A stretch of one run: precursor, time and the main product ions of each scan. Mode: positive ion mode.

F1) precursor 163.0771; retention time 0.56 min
77.0143:10 95.0489:6 105.0325:47 106.0402:16 118.0651:8 121.0604:6 145.0364:7 163.0751:100

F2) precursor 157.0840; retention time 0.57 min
85.0378:5 88.9724:11 96.9748:5 97.0139:5 97.0265:5 97.0654:9 99.0481:8 102.0897:4 106.9838:3 122.0359:5 124.9731:5 124.9972:8 126.0472:8 128.0684:4 130.9982:4 133.9700:4 140.0659:5 142.0421:8 147.0188:5 154.0408:3 157.0828:100

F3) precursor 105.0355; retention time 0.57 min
77.0407:12 105.0333:100

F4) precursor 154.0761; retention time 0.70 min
93.0317:7 97.0536:5 114.0422:23 125.0577:8 126.0211:12 130.0105:7 131.0201:5 131.9744:8 132.0342:4 134.0242:7 134.0602:15 135.0537:8 136.1028:6 137.0587:6 140.9534:6 141.0477:6 144.0269:6 144.0446:8 154.0768:100

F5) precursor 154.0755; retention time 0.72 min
79.0522:5 82.0714:5 95.0472:5 105.0394:18 109.0643:10 113.9395:3 114.0434:23 115.0074:5 118.0896:4 125.0504:7 127.1136:4 128.1103:6 129.0658:7 129.9890:6 131.0714:6 134.0562:11 140.0643:7 151.0189:4 154.0750:100

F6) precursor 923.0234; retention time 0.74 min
175.9920:4 229.9232:4 232.9218:4 245.9362:5 247.9316:17 250.9137:5 319.9263:6 321.9298:13 339.9436:4 341.9334:5 453.9549:9 543.9642:4 545.9576:11 565.9641:20 566.9459:6 657.9741:4 675.9781:4 677.9753:41 678.9771:5 789.9916:54 790.9933:4 923.0150:100

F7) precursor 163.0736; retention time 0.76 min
77.0396:5 91.0533:4 99.0801:6 100.9889:6 105.0327:38 106.0354:5 112.0172:4 115.9516:4 119.9556:4 127.0384:3 127.1102:5 133.0405:4 137.9893:4 139.0538:7 139.9826:4 149.0490:12 163.0754:100

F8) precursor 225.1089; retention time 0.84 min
85.0299:5 95.0463:5 98.9852:4 101.0617:6 105.0334:11 116.0709:5 126.0539:29 132.0432:5 133.0930:6 148.1104:4 157.0562:7 161.0594:8 165.1008:4 168.9952:4 183.1096:5 189.0370:5 198.9545:5 203.0242:6 206.0757:5 207.1529:4 215.0428:6 225.1099:100

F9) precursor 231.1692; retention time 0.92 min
78.9968:16 86.0787:16 86.0956:49 87.1015:17 124.0417:21 132.1029:25 136.0468:17 148.9939:20 149.0586:30 160.9843:15 168.0799:30 178.0569:15 178.9989:17 201.0086:14 202.1211:14 208.0456:19 209.0637:29 209.9456:15 216.0583:18 216.0926:15 219.0419:18 231.1718:100

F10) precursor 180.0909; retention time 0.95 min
105.0481:6 118.0470:4 120.9901:6 125.1005:7 127.0525:5 135.0531:4 143.1079:9 144.0560:6 145.1151:4 152.9529:4 155.0372:4 157.0492:4 158.9703:4 158.9981:4 159.0338:4 161.0591:4 162.0858:6 171.0862:65 173.0756:4 175.9837:4 177.0276:6 180.0891:100

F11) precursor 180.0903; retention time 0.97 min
124.0519:10 125.0949:9 127.0507:5 134.0389:5 142.0707:5 143.1058:9 144.0602:4 151.0725:6 162.0808:5 171.0865:100 180.0900:61

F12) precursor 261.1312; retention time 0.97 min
125.0928:5 143.1075:9 144.1028:3 145.0027:3 145.9914:3 162.0789:4 171.0291:2 171.0846:21 179.0762:2 180.0922:40 181.0489:4 181.0947:6 195.0863:4 201.0377:3 207.0623:3 216.1019:2 217.0735:3 237.0730:3 241.0455:3 243.0282:6 244.1192:4 261.1281:100

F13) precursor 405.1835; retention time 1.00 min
125.0958:8 163.0744:8 173.0455:8 183.1188:6 199.0650:55 217.0500:8 217.0757:54 224.1107:6 233.0844:8 235.0838:14 236.0917:10 241.0915:7 245.0686:97 246.0787:8 253.0704:7 263.0785:100 310.9205:6 328.1344:10 341.1580:9 359.1825:18 385.1089:8 405.1815:16

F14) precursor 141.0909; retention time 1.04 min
83.0488:13 87.0459:10 97.0626:71 97.9684:13 109.0396:14 112.0467:11 113.9651:10 115.9382:13 118.0466:100 118.9431:25 122.0229:23 124.0405:10 125.0282:12 125.0954:36 127.0220:16 127.0522:75 127.0960:8 130.0576:18 131.9734:14 133.9837:10 137.8806:10 141.0869:61

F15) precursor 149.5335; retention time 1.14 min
77.9379:8 91.0517:5 95.9315:8 97.9893:8 105.0337:100 105.0691:5 106.0377:17 116.9642:6 123.0424:5 146.0343:6

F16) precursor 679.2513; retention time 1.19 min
143.1038:4 144.0688:3 335.0749:4 337.1046:67 338.0667:5 338.1048:11 339.1110:3 365.0337:3 365.1371:100 366.1397:17 477.1566:4 632.8920:3

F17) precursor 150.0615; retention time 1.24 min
86.9546:9 93.0679:12 95.0451:12 105.0342:100 106.0357:13 107.0373:7 126.0407:8 128.0332:12 138.0437:5 139.9993:5 147.0539:8 150.0609:16

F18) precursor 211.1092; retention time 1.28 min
96.0486:12 105.0331:20 106.0385:8 122.0184:8 123.1002:8 139.0065:7 149.0593:100 149.0991:9 150.0629:14 150.0925:8 156.0634:7 164.0629:8 165.0334:7 166.0610:9 166.1309:7 167.1188:17 175.0639:7 183.0628:7 186.9622:8 193.1014:7 195.0845:7 197.0130:9

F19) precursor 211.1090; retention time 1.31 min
94.0294:11 96.0427:9 105.0326:76 120.0840:16 122.0184:10 122.0985:14 123.0992:8 139.1237:15 146.9917:8 149.0594:100 150.0609:15 150.0882:8 151.1048:7 162.0050:7 163.0416:7 167.1177:12 167.1427:9 188.0220:9 194.0852:18 195.0896:15 196.0604:9 211.1062:72

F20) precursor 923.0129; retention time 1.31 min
185.9498:3 229.9217:5 236.9590:4 247.9309:14 250.9117:7 299.9257:7 319.9335:11 321.9255:15 341.9367:6 433.9401:4 453.9478:8 543.9542:5 563.9628:3 565.9599:13 657.9719:7 675.9774:3 677.9767:27 678.9676:5 789.8956:5 789.9912:47 790.9932:5 923.0090:100

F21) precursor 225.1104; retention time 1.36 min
105.0295:7 105.0456:5 109.0667:7 115.0067:4 126.0530:5 152.8162:8 153.0870:5 154.9783:5 159.9659:5 160.9870:6 163.0090:5 167.1081:6 173.0106:7 183.1146:5 186.0198:7 198.9479:7 199.0460:5 207.1033:5 215.0207:5 218.0829:8 221.0063:5 225.1088:100

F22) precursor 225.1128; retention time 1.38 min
105.0300:12 107.0891:10 123.8540:11 126.0550:7 133.9488:6 151.0325:5 155.1069:7 158.0074:7 161.9066:6 165.1299:5 166.1307:6 170.9682:7 173.0200:9 174.9444:7 178.0004:6 182.9898:7 184.9615:7 190.0540:8 190.9633:8 207.1362:8 216.9807:8 225.1096:100

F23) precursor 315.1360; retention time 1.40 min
105.0333:14 149.0597:100 150.0618:11

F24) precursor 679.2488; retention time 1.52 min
240.1299:3 337.1030:75 338.1095:9 339.1149:7 365.0819:9 365.1357:100 366.1382:21 367.1455:4 542.9277:3 610.2726:3 621.8765:3

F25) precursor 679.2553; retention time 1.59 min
337.1036:40 338.1132:6 365.0937:3 365.1348:100 366.1414:19

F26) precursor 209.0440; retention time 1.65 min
79.0504:6 120.0666:5 126.0749:7 144.0303:7 148.0392:7 148.9841:5 149.0612:41 151.1092:7 154.9086:8 157.0500:9 162.0562:100 167.0654:9 167.1109:4 173.0933:5 176.9918:8 184.9741:6 186.9612:5 188.0735:6 190.0492:6 190.0877:5 191.0533:6 193.0332:5

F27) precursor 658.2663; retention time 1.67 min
201.0278:9 203.0718:9 211.0769:34 237.0852:9 240.0638:8 248.0890:8 268.9391:10 277.0165:9 279.0922:9 283.0387:10 283.0674:10 339.1126:13 344.1153:8 344.1501:100 345.1470:13 357.1007:9 391.0290:8 419.1996:9 471.0029:10 481.0481:10 533.1496:9 609.3287:10

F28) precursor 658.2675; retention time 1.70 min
169.0258:6 170.0786:7 176.9762:8 183.1161:5 202.9523:7 211.0764:38 212.0876:11 213.0322:5 219.0788:5 241.0746:6 267.1016:5 285.1103:6 286.1137:8 299.0681:5 315.1145:5 343.1337:6 344.1502:100 345.1531:25 474.5692:5 497.1071:5 507.1141:5 580.1439:6

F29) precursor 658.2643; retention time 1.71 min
123.0476:6 170.0777:4 195.0784:5 197.0947:4 203.0931:4 211.0760:32 226.8838:4 264.1046:6 270.1128:8 285.1068:6 290.1035:5 305.0670:5 332.8939:5 337.1131:5 344.0898:5 344.1509:100 345.0810:5 345.1518:24 346.1516:7 411.0129:5 489.1031:5 499.1250:5

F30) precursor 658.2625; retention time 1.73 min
128.8562:4 139.0423:3 183.0778:3 184.0882:4 211.0762:22 226.0871:4 245.0965:4 263.1028:3 281.1204:7 285.1161:12 337.1027:5 341.1127:3 344.1499:100 345.0903:3 345.1546:37 346.1593:5 469.0632:3 581.1229:3

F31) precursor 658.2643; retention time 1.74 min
211.0764:19 285.1133:5 344.1495:100 345.1538:13

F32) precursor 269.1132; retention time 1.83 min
84.0779:7 107.0654:7 108.0441:9 133.9717:7 134.0982:53 158.0638:9 161.1113:38 162.0973:10 175.0347:8 178.0855:70 179.0904:7 179.1124:12 181.0529:8 197.1332:8 205.0991:100 223.1109:55 225.0966:7 225.1261:18 251.0620:8 251.1027:7 267.1484:7 269.1169:70

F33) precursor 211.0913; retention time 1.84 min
104.8887:7 105.0329:49 107.0484:10 140.0300:4 149.0589:100 150.0651:3 163.0402:4 165.0997:5 168.0719:4 174.9843:4 176.9887:4 180.0462:3 185.0370:3 186.9983:4 192.9998:5 193.0716:6 197.0048:4 211.0937:14

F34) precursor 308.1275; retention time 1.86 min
93.0586:7 105.0318:4 121.0551:5 132.9760:5 145.0634:5 161.0606:5 169.0646:8 170.9724:4 175.0278:5 181.0950:4 187.0762:11 210.0368:5 215.0678:43 216.0748:5 228.1251:7 237.0486:5 257.0919:6 268.0545:4 276.1011:6 291.1091:5 306.1609:18 308.1248:100

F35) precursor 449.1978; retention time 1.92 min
85.0264:8 126.0524:9 143.0280:7 147.0641:8 149.0592:8 153.0613:7 160.0470:7 185.0791:7 211.0712:7 225.1240:9 233.0788:21 237.1014:7 261.1075:7 262.0555:7 265.1534:7 266.0757:8 292.0344:9 337.1092:10 397.0938:7 407.0280:9 429.2217:8 449.1991:100

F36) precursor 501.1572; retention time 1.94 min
123.0736:8 125.0698:8 149.0171:8 171.9831:11 190.9638:8 205.0495:10 215.0039:8 233.9872:10 241.1405:11 263.0899:10 267.1159:9 298.0750:9 337.1010:14 338.9293:9 369.1098:10 375.1879:11 383.0639:9 443.1968:8 455.2014:8 499.1723:10 499.2047:10 501.1613:100

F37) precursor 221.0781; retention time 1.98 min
77.0327:7 81.0324:9 105.0217:8 110.0624:12 113.9872:8 128.9847:11 131.0539:22 141.0944:11 149.9885:11 152.9150:9 168.0781:11 173.0377:9 174.1129:10 178.1237:8 179.0976:8 194.0714:14 201.0429:8 205.0876:9 210.0592:10 215.0250:19 217.0698:11 221.0757:100

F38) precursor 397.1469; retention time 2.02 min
98.0309:3 133.0514:3 167.0709:3 182.0603:3 182.0747:3 185.0816:7 201.1216:3 209.0763:8 213.0690:3 244.0693:3 256.0949:5 261.0593:5 265.0945:3 267.0543:3 297.0441:4 313.1063:5 364.1472:3 368.1452:3 369.1596:3 395.2047:11 395.2391:4 397.1470:100

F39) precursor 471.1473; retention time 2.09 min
85.0307:9 105.0293:7 128.0442:10 149.0566:9 167.0665:9 208.0628:11 229.1630:8 233.0246:9 238.0267:7 245.0966:11 246.0847:8 251.1256:31 252.1298:18 262.1125:9 283.1505:9 307.0901:12 312.1579:14 313.1056:11 339.1113:9 358.1750:8 423.0832:7 471.1461:100

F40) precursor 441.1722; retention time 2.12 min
124.0354:4 185.1047:3 211.0263:3 219.0285:3 223.0886:3 233.0791:11 241.0694:3 248.8959:3 271.0544:6 278.0962:4 279.1296:3 281.0085:4 281.1027:3 286.1108:6 297.0460:4 331.0291:3 337.1129:5 409.1042:3 431.1050:3 438.1611:3 439.0909:4 441.1730:100

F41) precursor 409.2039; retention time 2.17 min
110.0621:4 136.0819:5 159.0907:5 181.1030:5 197.1230:4 211.1073:5 245.0842:5 251.1169:6 258.1195:5 286.1190:4 289.0237:4 290.1390:6 323.2135:4 325.0784:5 333.0430:4 333.0870:5 365.0767:5 391.1893:23 392.1986:10 396.1295:4 402.0333:6 409.2024:100

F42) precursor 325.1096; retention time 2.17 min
89.0609:39 108.0521:28 133.0847:32 163.1138:31 165.0709:31 192.1100:26 193.1123:46 207.1136:35 211.0814:66 212.0767:30 215.0650:53 225.1175:31 239.0689:26 241.0851:42 263.0720:25 279.1034:49 288.1350:33 305.0951:28 306.1792:72 308.0858:29 323.1463:42 325.1122:100

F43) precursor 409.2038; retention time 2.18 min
96.0452:6 218.0753:5 219.0161:5 238.1339:4 244.0396:5 250.1155:8 264.1003:5 269.0928:8 277.0835:6 297.1084:7 299.1069:5 313.0168:6 321.2253:5 323.0897:4 335.1393:5 341.1020:5 363.1272:5 389.1170:9 391.1423:6 391.1927:23 392.1943:8 409.2011:100

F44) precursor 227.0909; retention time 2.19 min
77.0388:4 89.0579:5 95.0498:4 105.0343:4 109.0786:4 123.0443:6 138.0308:8 139.0363:6 140.0460:42 153.0533:7 155.0699:71 156.0733:6 171.0651:9 173.0777:9 174.0423:6 179.0699:7 181.0484:100 181.0846:9 182.0459:6 198.0164:4 209.0810:33 227.0927:91

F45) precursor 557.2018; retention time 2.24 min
240.1194:7 241.1386:18 260.1334:6 277.0469:7 278.1176:7 279.1198:100 281.1357:20 297.1387:12 299.1413:7 301.0693:9 321.1231:7 337.1048:22 347.1185:6 368.1409:7 406.1599:6 416.9741:6 470.1727:8 515.2816:7 517.1141:7 542.1727:6 555.1640:8 555.2556:9

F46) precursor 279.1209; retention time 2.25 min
92.0482:12 93.0548:4 108.0190:4 108.0412:7 124.0865:89 125.0890:6 136.0663:5 149.0263:5 156.0119:79 157.0130:5 167.0147:3 174.0208:3 186.0318:10 194.0404:3 204.0438:100 205.0438:5 206.0408:6 213.1131:10 214.1178:5 218.0808:4 243.1245:5 261.0806:4

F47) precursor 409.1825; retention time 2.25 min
124.0336:5 149.0582:5 169.0475:5 177.0520:6 178.0863:5 203.0523:13 209.0771:6 229.1210:9 251.0717:7 267.0797:5 268.0837:18 299.0947:6 303.9775:6 317.0873:7 329.1302:5 353.4281:7 372.1609:5 391.1954:12 392.1929:6 394.2339:6 407.1899:19 409.1851:100

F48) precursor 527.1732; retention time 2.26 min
156.9789:5 165.0815:6 199.0550:6 240.0511:5 251.1291:5 265.1397:6 267.1167:9 269.1343:7 283.1209:8 283.1481:7 296.1250:6 301.0752:7 335.1088:5 337.1161:14 338.1056:13 346.1449:6 357.1017:5 465.1704:16 482.1971:7 524.2302:7 525.2620:6 527.1755:100

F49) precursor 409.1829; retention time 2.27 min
99.0823:8 106.0212:11 109.0267:12 120.0811:11 124.0386:13 133.1033:7 203.0489:12 223.1246:12 245.1010:8 245.1193:8 248.0328:7 250.0705:10 268.0810:22 313.0934:8 359.0774:9 369.1319:7 370.1353:9 374.1492:8 375.1264:16 391.1872:11 407.1890:36 409.1869:100

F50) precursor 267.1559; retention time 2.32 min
91.0557:6 99.0731:6 116.0602:6 131.0841:6 142.0713:6 144.0805:7 145.0661:11 145.0983:7 148.8347:6 153.0702:6 187.0791:6 189.0913:8 197.0161:17 209.1218:9 211.0680:7 221.1201:7 225.0903:7 249.1107:65 249.1474:6 250.1138:10 265.0841:6 267.1560:100

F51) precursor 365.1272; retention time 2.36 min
105.0704:33 160.0950:24 163.0536:25 167.0333:100 169.0013:23 176.0776:34 178.0760:27 179.0662:34 204.1099:25 208.0020:33 210.0607:33 212.0812:36 219.0481:23 249.0950:39 274.0964:27 299.1021:26 301.1461:32 311.1300:25 329.1648:30 332.0978:30 346.1768:63 349.2200:26

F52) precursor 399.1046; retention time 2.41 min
85.0675:8 145.0969:24 157.0941:9 173.1006:11 184.0475:9 194.0161:10 218.1497:8 248.1373:14 255.0774:8 266.1487:36 285.1111:10 285.1929:10 289.1743:11 289.9903:9 330.1168:9 337.1016:8 362.2068:10 363.1797:13 385.1135:9 397.1944:18 397.2281:17 399.1074:100

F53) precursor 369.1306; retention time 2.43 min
81.0320:4 113.0228:3 133.0847:4 134.1047:4 136.0583:4 139.0401:4 169.1579:6 176.0774:6 180.0327:7 195.1047:4 200.0529:4 213.8725:4 214.2091:4 275.0665:5 280.0809:5 297.0964:5 311.1309:7 353.1947:6 367.1254:7 367.1772:9 367.2122:8 369.1313:100

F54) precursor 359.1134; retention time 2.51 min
105.0337:15 163.0751:53 165.0687:30 183.0779:10 197.0621:17 199.0739:22 211.0757:22 223.0755:10 225.0547:14 227.0755:13 237.0891:19 239.0698:69 240.0735:16 249.0889:11 255.0993:20 257.0829:100 258.0824:11 261.0898:9 295.0977:9 323.0948:25 341.0957:38 359.1154:70

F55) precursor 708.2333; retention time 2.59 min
211.0749:10 309.1126:5 345.1336:8 364.1102:5 365.1359:17 367.1147:100 368.1190:14 536.1693:19 536.6722:13 537.1740:6

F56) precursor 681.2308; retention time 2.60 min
337.1052:100 338.1074:23 365.1365:23 366.1383:4

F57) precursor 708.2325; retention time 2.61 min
211.0745:12 225.0917:3 291.1018:5 309.1140:7 345.1326:6 364.1092:7 365.1355:24 366.1402:4 367.1149:100 368.1211:15 385.1227:5 536.1708:24 536.6728:13 537.1714:6

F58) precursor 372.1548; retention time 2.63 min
109.0645:6 111.0751:6 122.0245:8 152.0325:11 154.0921:6 179.0866:8 184.2353:7 203.0712:6 211.0777:6 225.0504:18 243.0753:8 249.1231:9 257.0707:8 275.0729:8 285.1068:9 291.1207:6 319.1869:6 348.1613:6 356.1284:6 358.1056:11 370.1580:16 372.1544:100

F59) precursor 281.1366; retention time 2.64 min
146.0692:8 149.0588:11 151.1133:8 165.0568:8 165.0953:12 167.0434:8 173.0243:9 183.0777:17 199.0800:11 199.1210:9 202.9911:8 211.0752:15 216.0952:8 223.1004:11 225.0888:12 226.1104:8 245.0926:16 247.1285:8 261.0878:8 263.1760:10 268.0477:12 281.1359:100

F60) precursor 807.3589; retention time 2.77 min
131.0485:5 133.0639:20 177.0914:10 199.0762:9 211.0749:27 212.0798:5 225.0909:14 237.0906:20 253.0862:4 253.1220:8 259.1119:5 277.1229:26 278.1255:6 279.1377:95 280.1405:20 295.1329:16 297.1479:100 298.1506:23 313.1434:26 315.1584:65 316.1617:13 331.1529:21

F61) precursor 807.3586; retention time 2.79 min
131.0478:5 133.0642:16 177.0908:8 199.0743:7 211.0750:28 212.0762:4 225.0912:12 237.0903:22 253.0865:5 253.1220:4 259.1122:7 277.1221:24 279.1380:79 280.1414:17 295.1324:17 297.1483:100 298.1516:24 313.1417:26 314.1433:7 315.1591:71 316.1639:16 331.1541:18

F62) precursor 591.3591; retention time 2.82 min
89.0597:86 109.8929:12 131.0658:16 133.0892:63 175.0918:12 177.1124:42 211.0750:16 221.1384:15 243.0414:11 258.0805:23 265.1632:16 266.1783:14 267.0930:14 267.1576:38 283.1776:15 307.1552:11 397.2404:12 401.1190:11 423.1584:29 423.6506:27 589.2252:12 591.3623:100

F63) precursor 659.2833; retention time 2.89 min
199.0752:4 211.0750:14 219.0802:6 223.0756:3 225.0905:4 237.0909:40 238.0936:8 241.0860:11 249.0901:6 251.1068:4 265.1214:5 275.1065:12 277.1224:5 293.1174:16 294.1201:3 311.1276:100 312.1309:22 313.1372:4 329.1379:35 330.1417:7 657.3682:3

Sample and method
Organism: Homo sapiens
MS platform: maXis
Sample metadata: material: feces
Project: Danone fermentation study
Keywords: fecal, fermentation, fermented foods
